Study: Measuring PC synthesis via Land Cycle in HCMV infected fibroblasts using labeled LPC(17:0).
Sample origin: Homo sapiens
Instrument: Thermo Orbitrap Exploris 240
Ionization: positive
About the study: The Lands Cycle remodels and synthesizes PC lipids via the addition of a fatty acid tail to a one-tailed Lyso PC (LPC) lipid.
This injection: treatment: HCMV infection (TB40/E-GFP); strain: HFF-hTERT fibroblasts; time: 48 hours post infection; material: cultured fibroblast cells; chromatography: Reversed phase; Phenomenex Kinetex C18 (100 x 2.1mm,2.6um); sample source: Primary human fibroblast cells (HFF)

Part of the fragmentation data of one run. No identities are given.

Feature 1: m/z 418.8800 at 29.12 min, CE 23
(54.922, 999) (85.890, 759) (111.089, 961) (282.904, 851) (369.262, 863)

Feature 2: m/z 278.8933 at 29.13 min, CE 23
(138.873, 933) (147.030, 923) (263.211, 999)

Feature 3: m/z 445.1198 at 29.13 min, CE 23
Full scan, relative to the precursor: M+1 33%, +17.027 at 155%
(99.113, 839) (122.988, 802) (144.862, 765) (269.915, 906) (299.194, 787) (299.266, 959) (359.027, 999) (368.073, 824) (376.849, 860) (389.154, 983) (413.992, 846)

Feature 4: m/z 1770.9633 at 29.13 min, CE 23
(155.979, 757) (157.436, 743) (170.850, 864) (243.665, 806) (321.860, 785) (588.521, 927) (935.033, 999)

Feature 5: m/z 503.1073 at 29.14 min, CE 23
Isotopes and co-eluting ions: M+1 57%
(103.080, 215) (158.109, 233) (242.190, 220) (271.146, 244) (281.051, 526) (299.062, 999) (333.113, 257) (415.037, 713)

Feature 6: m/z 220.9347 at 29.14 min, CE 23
(81.069, 187) (90.977, 999) (113.969, 183) (136.032, 183) (198.081, 158)

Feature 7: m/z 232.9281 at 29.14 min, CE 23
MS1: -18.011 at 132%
(119.931, 864) (152.837, 899) (232.929, 999)

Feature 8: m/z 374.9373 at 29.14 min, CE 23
(61.043, 937) (127.110, 999) (141.944, 853) (147.080, 808) (149.966, 954) (225.985, 890)

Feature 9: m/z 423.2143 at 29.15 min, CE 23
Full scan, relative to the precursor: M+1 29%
(100.005, 107) (269.989, 90) (420.883, 87) (423.214, 999)

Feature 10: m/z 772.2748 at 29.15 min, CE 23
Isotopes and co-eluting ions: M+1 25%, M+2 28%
(96.889, 672) (140.055, 804) (249.731, 711) (482.461, 799) (629.208, 698) (686.885, 846) (689.436, 999)

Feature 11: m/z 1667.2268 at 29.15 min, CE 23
(259.718, 812) (301.570, 893) (353.109, 900) (600.952, 867) (808.951, 999)

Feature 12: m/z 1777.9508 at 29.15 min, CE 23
(151.170, 741) (152.564, 722) (360.973, 802) (368.413, 999) (473.191, 790) (881.020, 796) (1339.869, 779)

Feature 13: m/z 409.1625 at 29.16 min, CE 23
(66.975, 177) (69.956, 207) (113.050, 171) (121.005, 179) (142.876, 202) (235.110, 171) (400.210, 170) (405.248, 195) (409.162, 999)

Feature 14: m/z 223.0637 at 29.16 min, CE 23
(124.091, 145) (223.064, 999)

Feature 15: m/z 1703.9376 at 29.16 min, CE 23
(153.929, 717) (157.594, 656) (363.949, 711) (385.220, 822) (506.983, 658) (1074.108, 999) (1282.418, 820) (1400.126, 754)

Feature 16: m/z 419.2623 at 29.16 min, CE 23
(50.290, 827) (56.525, 846) (64.868, 972) (69.858, 880) (76.877, 863) (85.743, 973) (89.042, 754) (92.180, 992) (93.838, 744) (99.487, 813) (101.265, 779) (103.198, 830) (142.353, 929) (212.005, 999) (221.442, 962) (303.441, 810) (359.468, 834)

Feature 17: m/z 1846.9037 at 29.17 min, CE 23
(174.385, 852) (200.001, 725) (355.028, 809) (364.984, 858) (830.284, 916) (1010.312, 909) (1471.362, 999) (1831.766, 961)

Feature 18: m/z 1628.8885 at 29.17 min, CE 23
(158.041, 980) (206.813, 792) (243.596, 866) (439.358, 926) (492.366, 986) (874.693, 999) (1205.680, 933)

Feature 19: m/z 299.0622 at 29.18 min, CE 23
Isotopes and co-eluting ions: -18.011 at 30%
(54.040, 999) (60.947, 899) (216.168, 896) (256.961, 853)

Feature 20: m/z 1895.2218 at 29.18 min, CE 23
(171.107, 753) (250.870, 753) (634.487, 922) (710.094, 999) (782.585, 953) (794.029, 902) (1334.524, 899)

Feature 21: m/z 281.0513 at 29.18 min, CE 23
(53.909, 409) (58.892, 389) (62.045, 385) (83.051, 418) (133.072, 379) (188.132, 410) (281.052, 999)

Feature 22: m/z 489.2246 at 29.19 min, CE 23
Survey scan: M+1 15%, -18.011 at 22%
(178.831, 58) (202.066, 100) (239.097, 62) (304.764, 59) (356.345, 56) (489.225, 999)

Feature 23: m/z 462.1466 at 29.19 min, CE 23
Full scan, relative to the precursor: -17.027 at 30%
(55.115, 833) (57.476, 979) (59.452, 999) (62.598, 751) (66.481, 986) (76.373, 906) (96.316, 807) (131.667, 792) (171.596, 892) (224.310, 913) (372.448, 800)

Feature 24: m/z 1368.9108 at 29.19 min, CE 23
(145.948, 814) (164.053, 999) (185.188, 801) (424.320, 823) (572.650, 902)

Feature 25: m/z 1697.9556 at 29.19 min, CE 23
(183.749, 549) (202.066, 473) (202.089, 999) (213.720, 494) (240.222, 526) (530.093, 479) (936.942, 516) (1686.442, 563)

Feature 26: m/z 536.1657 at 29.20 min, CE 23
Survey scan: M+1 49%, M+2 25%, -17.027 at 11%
(281.051, 544) (288.071, 266) (299.062, 999) (384.233, 256) (416.988, 271)

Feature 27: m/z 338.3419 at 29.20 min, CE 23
(107.007, 265) (243.060, 320) (288.981, 253) (338.342, 999)

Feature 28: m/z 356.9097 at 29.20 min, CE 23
(55.897, 992) (59.011, 877) (63.899, 858) (115.138, 999) (167.060, 904) (223.051, 834) (265.965, 986) (273.716, 869)

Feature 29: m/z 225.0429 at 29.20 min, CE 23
(65.085, 235) (69.956, 225) (133.920, 229) (225.043, 999)

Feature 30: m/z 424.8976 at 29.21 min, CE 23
(68.088, 982) (91.980, 884) (125.965, 951) (330.354, 859) (398.334, 999)

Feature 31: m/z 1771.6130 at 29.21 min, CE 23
(169.400, 628) (182.043, 656) (202.066, 999) (363.453, 647) (394.749, 677) (488.483, 655) (589.576, 656) (593.908, 720) (646.004, 759) (848.314, 691) (1661.330, 769) (1687.622, 714) (1727.733, 756)

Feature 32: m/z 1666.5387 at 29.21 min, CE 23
(369.829, 738) (431.193, 950) (448.986, 873) (576.670, 844) (727.530, 814) (1506.692, 828) (1641.756, 999)

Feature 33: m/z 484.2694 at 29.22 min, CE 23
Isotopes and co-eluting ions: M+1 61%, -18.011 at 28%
(74.062, 784) (130.953, 664) (203.780, 849) (219.197, 767) (237.222, 772) (397.674, 999) (407.694, 953) (421.414, 767) (429.775, 805) (476.135, 737)

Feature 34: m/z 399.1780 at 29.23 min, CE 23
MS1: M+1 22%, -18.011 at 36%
(51.312, 23) (55.753, 24) (57.073, 26) (71.305, 29) (77.384, 21) (77.576, 22) (82.805, 23) (92.782, 24) (106.283, 22) (106.549, 24) (129.412, 23) (190.391, 27) (191.635, 25) (213.322, 22) (231.713, 23) (306.631, 24) (399.178, 999)

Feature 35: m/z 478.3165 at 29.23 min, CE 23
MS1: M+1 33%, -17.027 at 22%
(80.922, 999) (97.958, 955) (162.981, 897) (171.092, 859) (192.034, 860) (257.730, 831) (360.854, 855)

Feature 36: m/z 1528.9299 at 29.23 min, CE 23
(180.045, 829) (198.434, 943) (243.246, 782) (244.844, 920) (346.259, 856) (352.521, 854) (354.707, 787) (518.795, 921) (867.064, 999)

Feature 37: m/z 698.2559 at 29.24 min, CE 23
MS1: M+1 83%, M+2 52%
(77.922, 377) (88.978, 390) (221.084, 632) (224.024, 445) (239.094, 542) (264.743, 395) (279.323, 380) (295.103, 999) (330.027, 419) (369.122, 980) (452.208, 446)

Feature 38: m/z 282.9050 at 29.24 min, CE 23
(59.206, 748) (63.019, 943) (63.186, 738) (76.928, 755) (82.847, 999) (95.523, 798) (95.527, 860) (102.509, 809) (103.254, 769) (110.461, 824) (242.498, 850)

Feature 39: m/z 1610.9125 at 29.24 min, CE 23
(185.683, 883) (189.029, 972) (233.693, 832) (332.564, 846) (374.940, 980) (521.112, 901) (769.227, 848) (894.835, 999)

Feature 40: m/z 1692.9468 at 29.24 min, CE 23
(169.506, 896) (174.761, 989) (335.324, 861) (368.790, 809) (436.845, 999) (474.523, 840) (580.428, 865) (744.979, 880)

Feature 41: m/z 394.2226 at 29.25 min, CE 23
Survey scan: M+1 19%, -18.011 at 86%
(73.936, 894) (92.035, 745) (98.014, 803) (192.823, 802) (354.827, 999)

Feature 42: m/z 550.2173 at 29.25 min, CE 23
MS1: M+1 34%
(63.006, 824) (64.085, 765) (64.934, 816) (65.984, 786) (171.117, 754) (204.139, 999) (324.134, 790) (337.152, 784) (446.994, 798) (467.096, 756) (537.446, 761)

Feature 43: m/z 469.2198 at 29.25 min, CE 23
(72.070, 232) (85.013, 262) (89.936, 235) (210.775, 318) (227.919, 310) (469.218, 999)

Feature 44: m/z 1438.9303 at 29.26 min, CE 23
(191.096, 806) (407.066, 977) (469.329, 995) (1150.931, 999)

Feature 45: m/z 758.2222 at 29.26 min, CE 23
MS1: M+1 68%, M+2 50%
(80.948, 80) (107.967, 51) (149.045, 83) (167.056, 113) (221.085, 175) (225.043, 73) (239.094, 230) (281.051, 338) (299.062, 999) (341.019, 150) (355.070, 406) (359.029, 427) (415.036, 387) (427.845, 46) (429.089, 620) (474.549, 53) (503.108, 524) (758.220, 48)

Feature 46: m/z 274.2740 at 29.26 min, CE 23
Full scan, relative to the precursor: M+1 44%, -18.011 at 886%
(52.076, 93) (164.095, 105) (164.899, 97) (235.912, 90) (252.048, 99) (274.274, 999)

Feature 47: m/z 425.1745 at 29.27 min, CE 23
(172.143, 331) (180.014, 287) (409.979, 356) (425.174, 999)

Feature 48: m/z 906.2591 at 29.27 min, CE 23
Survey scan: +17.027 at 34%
(101.881, 343) (139.167, 479) (166.194, 353) (178.031, 390) (224.008, 366) (244.119, 425) (252.864, 424) (267.196, 354) (281.052, 385) (355.070, 806) (429.089, 999) (489.573, 396) (654.143, 414) (810.285, 432)

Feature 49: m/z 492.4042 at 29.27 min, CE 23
(69.883, 901) (96.022, 948) (136.944, 946) (311.046, 824) (400.177, 999)

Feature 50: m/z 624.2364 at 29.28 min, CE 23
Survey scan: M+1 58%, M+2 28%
(192.930, 725) (202.066, 999) (217.230, 587) (221.085, 628) (266.320, 565) (369.121, 666)

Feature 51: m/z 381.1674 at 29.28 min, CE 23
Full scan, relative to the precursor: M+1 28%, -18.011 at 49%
(104.938, 81) (242.840, 72) (347.826, 66) (381.167, 999)

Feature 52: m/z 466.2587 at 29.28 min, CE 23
(116.975, 893) (208.058, 888) (250.239, 879) (253.986, 999)

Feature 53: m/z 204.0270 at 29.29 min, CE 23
(67.903, 106) (88.978, 106) (98.059, 103) (115.028, 120) (204.027, 999)

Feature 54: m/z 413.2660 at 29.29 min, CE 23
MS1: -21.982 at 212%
(117.011, 151) (161.896, 148) (176.884, 164) (209.842, 192) (358.920, 176) (413.265, 999)

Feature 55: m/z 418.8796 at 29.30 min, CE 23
(105.077, 216) (105.112, 244) (126.041, 230) (143.923, 219) (196.865, 257) (203.085, 999) (204.821, 208)

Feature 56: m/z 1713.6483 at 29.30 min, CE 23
(180.133, 921) (239.130, 779) (245.046, 894) (292.600, 999) (500.078, 815) (781.974, 843) (867.505, 924) (889.019, 898)

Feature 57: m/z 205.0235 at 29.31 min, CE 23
(72.018, 119) (88.978, 174) (199.814, 122) (205.023, 999)

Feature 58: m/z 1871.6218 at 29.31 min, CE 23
(202.089, 999) (326.481, 515) (348.892, 470) (397.937, 509) (448.810, 609) (634.404, 551) (1805.909, 552)

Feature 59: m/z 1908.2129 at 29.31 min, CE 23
(205.429, 964) (311.507, 944) (634.154, 764) (634.958, 823) (648.735, 815) (790.204, 999) (949.249, 971) (1197.130, 889)

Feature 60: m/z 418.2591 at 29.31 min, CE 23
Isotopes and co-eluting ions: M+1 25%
(55.026, 936) (101.937, 987) (172.857, 999) (290.937, 879) (370.728, 922)

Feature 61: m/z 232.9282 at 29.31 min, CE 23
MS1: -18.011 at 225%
(88.978, 999) (166.093, 543) (184.998, 584) (186.084, 615) (209.994, 555)

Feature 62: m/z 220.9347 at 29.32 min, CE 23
(89.897, 170) (90.977, 900) (107.020, 166) (203.085, 999)

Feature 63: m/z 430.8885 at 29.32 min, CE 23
(53.930, 458) (68.039, 514) (73.047, 435) (108.103, 490) (213.238, 472) (223.801, 485) (277.176, 467) (361.026, 999) (391.795, 467)

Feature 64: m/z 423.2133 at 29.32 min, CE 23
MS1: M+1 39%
(51.852, 96) (53.535, 87) (64.478, 93) (75.680, 88) (130.254, 89) (139.829, 118) (153.488, 87) (209.646, 93) (229.627, 90) (423.214, 999)

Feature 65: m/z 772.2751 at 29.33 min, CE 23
(88.978, 999) (203.071, 880) (221.084, 937) (295.105, 881)

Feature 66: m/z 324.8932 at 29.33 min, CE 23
(50.154, 777) (50.638, 870) (51.443, 831) (52.419, 758) (53.753, 762) (63.602, 999) (66.868, 884) (68.509, 767) (70.182, 761) (99.534, 902) (120.914, 788) (155.743, 937) (224.861, 802) (254.165, 779) (255.587, 910)

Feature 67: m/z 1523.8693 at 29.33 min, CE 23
(205.392, 800) (444.836, 999) (478.282, 802) (482.250, 837) (536.703, 845) (560.672, 676) (808.889, 700) (1077.614, 822) (1193.834, 810)

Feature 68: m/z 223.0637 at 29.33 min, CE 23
(67.045, 113) (67.937, 117) (208.908, 114) (223.064, 999)

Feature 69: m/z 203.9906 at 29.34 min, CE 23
(88.978, 155) (91.985, 139) (203.991, 999)

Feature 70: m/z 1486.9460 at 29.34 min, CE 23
(382.315, 735) (392.658, 797) (414.029, 836) (730.034, 987) (902.459, 761) (902.570, 737) (1369.048, 999)

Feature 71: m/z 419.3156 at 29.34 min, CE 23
(62.924, 999) (88.115, 910) (211.100, 879) (316.939, 999)

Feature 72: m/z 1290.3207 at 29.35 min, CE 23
(149.865, 887) (485.085, 999) (854.999, 910) (1201.928, 969)

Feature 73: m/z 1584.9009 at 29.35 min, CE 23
(313.948, 805) (328.672, 875) (339.478, 852) (403.484, 830) (470.262, 959) (474.844, 784) (550.101, 999)

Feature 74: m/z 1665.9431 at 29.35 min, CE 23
(219.638, 886) (250.246, 953) (275.665, 885) (285.456, 903) (316.052, 870) (445.697, 951) (591.635, 999)
